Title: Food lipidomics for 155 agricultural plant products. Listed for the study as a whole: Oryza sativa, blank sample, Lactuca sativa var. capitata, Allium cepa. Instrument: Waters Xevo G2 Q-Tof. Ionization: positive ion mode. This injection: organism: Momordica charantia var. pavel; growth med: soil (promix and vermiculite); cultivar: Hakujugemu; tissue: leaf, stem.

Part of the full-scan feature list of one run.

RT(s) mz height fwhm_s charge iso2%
509 823.770 8.7e2 4 - -
509 695.461 4.9e2 4 - -
509 129.100 3.4e2 3 - -
509 170.131 1.2e3 14 - -
509 716.518 4.6e2 1 - -
509 968.862 3.9e2 3 - -
509 824.762 7.2e2 11 - -
509 853.782 6.1e2 3 - -
509 693.455 4.2e2 4 - -
509 913.797 4.2e2 6 - -
509 137.103 3.3e2 1 - -
509 908.522 6.7e2 2 - -
509 708.724 6.0e2 5 1 -
509 824.821 5.8e2 4 - -
509 865.801 5.5e2 2 - -
509 854.730 5.3e2 5 - -
509 171.138 3.5e2 3 - -
510 886.786 1.4e3 4 - -
510 756.552 9.6e2 19 - -
510 873.574 5.2e2 3 - -
510 695.473 3.9e2 4 - -
510 902.803 3.3e2 2 - -
510 878.815 4.5e2 6 - -
511 155.122 4.7e2 6 - -
511 1142.360 4.6e2 5 1 -
512 149.018 5.8e2 7 - -
512 782.756 1.1e3 8 - -
512 965.838 8.0e2 8 - -
512 893.550 6.2e2 5 - -
512 952.833 5.3e2 5 - -
512 904.818 5.0e2 4 - -
512 919.826 4.7e2 8 - -
512 757.529 3.6e2 8 - -
512 1145.364 3.6e2 5 - -
513 792.558 1.3e3 6 - -
513 783.762 1.1e3 3 - -
513 766.645 5.4e2 14 - -
513 864.776 4.3e2 11 - -
513 780.550 4.0e2 6 - -
513 784.581 3.9e2 10 - -
514 778.534 4.5e2 15 - -
514 151.124 4.1e2 23 - -
514 691.513 3.9e2 8 - -
514 732.659 1.5e3 11 - -
514 879.741 8.8e2 13 - -
514 880.745 7.9e2 5 - -
514 714.497 6.6e2 4 1 -
514 877.763 6.2e2 7 - -
514 930.788 5.5e2 5 - -
514 895.722 5.5e2 8 - -
514 695.564 5.1e2 9 - -
514 1368.171 4.3e2 5 - -
514 394.347 4.2e2 4 - -
514 1005.879 3.7e2 6 - -
514 711.546 3.6e2 6 - -
516 712.480 1.0e3 8 - -
516 393.355 9.1e2 7 - -
516 682.645 8.0e2 7 - -
516 710.474 7.3e2 6 - -
516 689.487 7.2e2 7 - -
516 279.234 7.0e2 8 - -
516 838.776 5.0e2 10 - -
516 693.450 4.6e2 19 - -
516 671.461 3.6e2 17 - -
517 1363.198 1.4e3 10 1 -
517 836.762 1.2e3 13 - -
517 718.647 1.2e3 9 1 -
517 923.574 7.0e2 7 1 -
517 952.849 6.3e2 10 1 -
517 731.647 6.3e2 11 - -
517 687.666 6.1e2 6 - -
518 686.645 1.5e3 6 - -
518 905.747 1.4e3 5 - -
518 832.721 1.1e3 6 - -
518 782.728 5.3e2 8 - -
518 535.430 4.6e2 11 - -
518 992.900 4.3e2 5 - -
518 427.371 4.0e2 11 - -
518 1004.873 3.8e2 10 - -
518 1369.157 3.8e2 7 - -
518 1017.872 3.5e2 8 - -
519 171.147 8.8e2 10 - -
519 830.691 7.4e2 8 - -
519 781.487 7.3e2 8 - -
519 888.784 5.7e2 11 - -
519 538.441 4.8e2 7 - -
519 878.781 4.6e2 9 - -
519 279.160 3.5e2 12 - -
520 903.812 1.4e3 12 - -
520 188.955 9.9e2 8 - -
520 1031.908 8.0e2 6 - -
520 733.668 7.2e2 9 1 -
520 905.771 6.9e2 12 1 -
520 894.541 6.9e2 15 - -
520 758.561 6.6e2 6 - -
520 945.835 5.5e2 11 - -
520 830.729 4.0e2 10 - -
520 750.707 3.8e2 5 - -
520 573.492 3.5e2 9 - -
521 658.648 7.0e2 6 - -
